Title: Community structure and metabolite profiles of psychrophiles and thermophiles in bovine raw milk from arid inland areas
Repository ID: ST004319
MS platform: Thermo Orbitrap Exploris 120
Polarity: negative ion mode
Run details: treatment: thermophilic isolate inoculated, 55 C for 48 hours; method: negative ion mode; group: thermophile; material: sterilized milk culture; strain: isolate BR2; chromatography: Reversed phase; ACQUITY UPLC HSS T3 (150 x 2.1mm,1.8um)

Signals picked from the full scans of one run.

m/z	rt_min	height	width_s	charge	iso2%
533.2291	6.25	5.6e4	20	-	-
856.6640	6.25	5.5e4	8	-	-
881.1256	6.25	4.9e4	3	-	-
702.6116	6.25	4.9e4	7	-	-
795.1800	6.26	1.0e5	6	-	-
403.3074	6.26	8.6e4	25	-	-
976.1772	6.26	5.5e4	4	-	-
521.1185	6.26	4.4e4	2	-	-
815.4385	6.26	4.4e4	2	-	-
686.4802	6.26	3.9e4	12	-	-
952.7395	6.26	3.7e4	7	-	-
779.4791	6.26	6.0e4	1	-	-
716.1602	6.26	5.4e4	15	-	-
408.2191	6.26	4.6e4	8	-	-
979.7587	6.26	4.5e4	6	-	-
473.2836	6.27	1.4e5	3	1	-
309.1540	6.27	5.8e4	2	-	-
585.1315	6.27	5.5e4	5	-	-
182.0464	6.27	4.1e4	5	-	-
941.7394	6.27	3.7e4	2	-	-
325.0191	6.27	3.5e4	3	-	-
269.2494	6.27	1.0e5	25	-	-
509.1712	6.27	6.0e4	13	-	-
516.1263	6.27	5.5e4	13	-	-
280.2372	6.27	4.6e4	3	-	-
521.0663	6.28	1.2e5	57	-	-
489.2787	6.28	1.0e5	2	-	-
503.1006	6.28	9.3e4	9	-	-
437.2687	6.28	8.7e4	6	-	-
573.1317	6.28	6.6e4	2	-	-
285.2443	6.28	6.2e4	9	-	-
161.9361	6.28	5.4e4	7	-	-
557.3392	6.28	5.2e4	2	-	-
725.0728	6.28	4.1e4	7	-	-
232.9254	6.28	3.8e4	4	-	-
651.1189	6.28	1.7e5	2	-	-
491.1795	6.28	9.2e4	2	-	-
850.6045	6.28	4.6e4	7	-	-
933.1929	6.28	4.3e4	3	-	-
651.0886	6.28	4.1e4	7	-	-
708.1522	6.28	4.0e4	6	-	-
377.2421	6.29	6.4e4	4	-	-
272.2321	6.29	5.7e4	3	-	-
761.0724	6.29	5.3e4	1	-	-
657.1943	6.29	5.0e4	6	-	-
882.6247	6.29	4.7e4	7	-	-
581.1100	6.29	4.5e4	3	-	-
116.0721	6.29	1.3e5	32	-	-
159.9396	6.29	8.3e4	48	-	-
890.1974	6.29	6.1e4	4	-	-
693.1366	6.29	5.2e4	7	-	-
665.1045	6.29	5.1e4	6	-	-
859.1922	6.30	8.8e4	5	-	-
439.4170	6.30	7.0e4	5	-	-
601.3649	6.30	5.4e4	1	-	-
404.1299	6.30	4.1e4	3	-	-
480.3109	6.30	5.1e4	9	-	-
764.5835	6.30	4.8e4	2	-	-
821.5684	6.30	4.7e4	3	-	-
471.1213	6.31	1.5e5	3	-	-
765.1461	6.31	9.5e4	3	-	-
713.1311	6.31	6.5e4	11	-	-
674.5171	6.31	6.5e4	8	-	-
876.5085	6.31	5.8e4	14	-	-
244.9861	6.31	5.8e4	15	-	-
721.5107	6.31	5.2e4	6	-	-
122.0252	6.31	4.8e4	2	-	-
483.3294	6.31	4.8e4	3	-	-
675.1130	6.31	4.3e4	6	-	-
729.1508	6.31	4.3e4	3	-	-
446.3503	6.31	4.3e4	2	-	-
630.3077	6.31	3.7e4	5	-	-
655.1628	6.31	7.7e4	8	-	-
383.0722	6.31	5.2e4	7	-	-
522.0673	6.31	4.3e4	6	-	-
202.0444	6.31	4.1e4	2	-	-
315.2300	6.31	4.0e4	1	-	-
515.1249	6.32	1.4e5	22	-	-
329.1100	6.32	7.0e4	30	-	-
411.3855	6.32	3.7e4	3	-	-
399.2756	6.32	3.6e4	2	-	-
764.1525	6.32	7.4e4	4	-	-
461.3284	6.32	5.0e4	2	-	-
641.0930	6.32	4.1e4	2	-	-
718.5338	6.32	3.8e4	3	-	-
741.0589	6.33	1.8e5	2	1	-
812.9896	6.33	1.4e5	2	1	-
923.2048	6.33	8.1e4	5	-	-
758.0488	6.33	8.0e4	2	1	-
874.6685	6.33	6.2e4	11	-	-
637.1454	6.33	5.5e4	2	-	-
706.4770	6.33	5.4e4	3	-	-
793.1633	6.33	5.0e4	2	-	-
395.0613	6.33	4.4e4	3	-	-
715.1315	6.33	1.5e5	3	-	-
825.0855	6.33	1.5e5	2	-	-
779.4794	6.33	1.1e5	2	-	-
738.5087	6.33	5.7e4	21	-	-
598.3175	6.33	5.7e4	13	-	-
805.6257	6.33	5.0e4	7	-	-
669.0893	6.33	4.9e4	3	-	-
142.9294	6.33	4.6e4	12	-	-
603.4782	6.33	3.9e4	2	-	-
797.0909	6.34	1.5e5	3	1	-
743.1629	6.34	7.3e4	6	-	-
856.6637	6.34	5.8e4	5	-	-
843.5966	6.34	5.3e4	7	-	-
531.1195	6.34	4.5e4	3	-	-
372.1587	6.34	4.2e4	6	-	-
445.2437	6.34	4.0e4	4	-	-
365.2374	6.34	1.2e5	2	-	-
849.6509	6.34	6.4e4	17	-	-
838.1411	6.34	4.6e4	2	-	-
935.1207	6.34	4.3e4	2	-	-
952.7406	6.34	3.9e4	2	-	-
373.0459	6.35	7.9e4	2	-	-
613.3920	6.35	4.5e4	4	-	-
838.2458	6.35	4.2e4	2	-	-
520.1781	6.35	4.2e4	3	-	-
688.4951	6.35	3.4e4	5	-	-
649.1440	6.35	8.6e4	5	-	-
767.5451	6.35	6.4e4	13	-	-
475.2010	6.35	4.7e4	6	-	-
155.9943	6.35	4.2e4	3	-	-
795.1797	6.35	4.0e4	3	-	-
122.0000	6.35	3.8e4	2	-	-
470.9970	6.36	1.0e5	3	-	-
807.1758	6.36	8.3e4	4	-	-
472.9946	6.36	6.4e4	1	-	-
896.1762	6.36	6.0e4	4	-	-
794.4018	6.36	4.5e4	6	-	-
842.5931	6.36	8.7e4	32	-	-
861.1030	6.37	1.5e5	2	-	-
481.3663	6.37	6.0e4	2	-	-
439.4168	6.37	5.2e4	11	-	-
753.3724	6.37	4.4e4	1	-	-
889.0977	6.37	1.6e5	3	1	-
278.2215	6.37	5.2e4	13	-	-
136.8633	6.37	4.9e4	4	-	-
744.5549	6.37	4.8e4	6	-	-
857.1751	6.37	4.3e4	2	-	-
779.1440	6.37	9.1e4	2	-	-
893.1711	6.37	7.2e4	3	-	-
393.2685	6.37	6.8e4	6	-	-
685.4266	6.37	5.5e4	3	-	-
497.0991	6.37	4.6e4	2	-	-
137.0247	6.37	3.4e4	2	-	-
423.2185	6.38	6.4e4	9	-	-
714.1309	6.38	5.5e4	6	-	-
630.3073	6.38	5.2e4	2	-	-
399.2767	6.38	5.1e4	1	-	-
665.1386	6.38	4.7e4	2	-	-
187.0981	6.38	4.6e4	5	-	-
713.1574	6.38	7.2e4	3	-	-
960.1888	6.38	5.1e4	9	-	-
138.0201	6.38	5.0e4	5	-	-
171.1031	6.38	4.9e4	4	-	-
603.4781	6.38	4.6e4	4	-	-
752.3756	6.38	4.1e4	5	-	-
153.8690	6.39	1.5e5	46	-	-
817.5804	6.39	5.7e4	11	-	-
572.3397	6.39	5.0e4	5	-	-
768.5562	6.39	4.8e4	5	-	-
122.0251	6.39	4.6e4	3	-	-
124.0408	6.39	4.3e4	3	-	-
155.8662	6.39	1.0e5	13	-	-
590.1255	6.39	8.3e4	3	-	-
821.5695	6.39	6.3e4	4	-	-
182.9891	6.39	5.9e4	5	-	-
122.0000	6.39	5.0e4	2	-	-
708.1513	6.39	4.7e4	3	-	-
528.1839	6.39	3.9e4	2	-	-
728.5313	6.40	5.2e4	10	-	-
544.2818	6.40	5.1e4	4	-	-
533.3167	6.40	4.4e4	2	-	-
843.1560	6.40	7.8e4	3	-	-
648.3185	6.40	6.2e4	3	-	-
107.3591	6.40	4.8e4	2	-	-
280.2372	6.40	4.8e4	3	-	-
870.1752	6.41	1.6e5	2	1	-
925.1163	6.41	1.0e5	2	1	-
713.1285	6.41	6.6e4	5	-	-
616.1435	6.41	6.1e4	6	-	-
495.3345	6.41	5.2e4	2	-	-
589.1245	6.41	1.4e5	39	-	-
777.1690	6.41	1.2e5	3	-	-
674.1125	6.41	8.1e4	27	-	-
856.6083	6.41	7.1e4	16	-	-
563.3372	6.41	6.4e4	6	-	-
669.0883	6.41	5.7e4	2	-	-
717.1612	6.41	5.3e4	3	-	-
455.0282	6.41	4.8e4	5	-	-
526.0928	6.42	1.5e5	8	-	-
537.0067	6.42	1.3e5	3	-	-
445.0859	6.42	7.0e4	6	-	-
811.3409	6.42	4.9e4	6	-	-
225.0259	6.42	4.7e4	2	-	-
957.1848	6.42	4.1e4	2	-	-
241.0397	6.42	7.3e4	4	-	-
489.2548	6.42	6.0e4	4	-	-
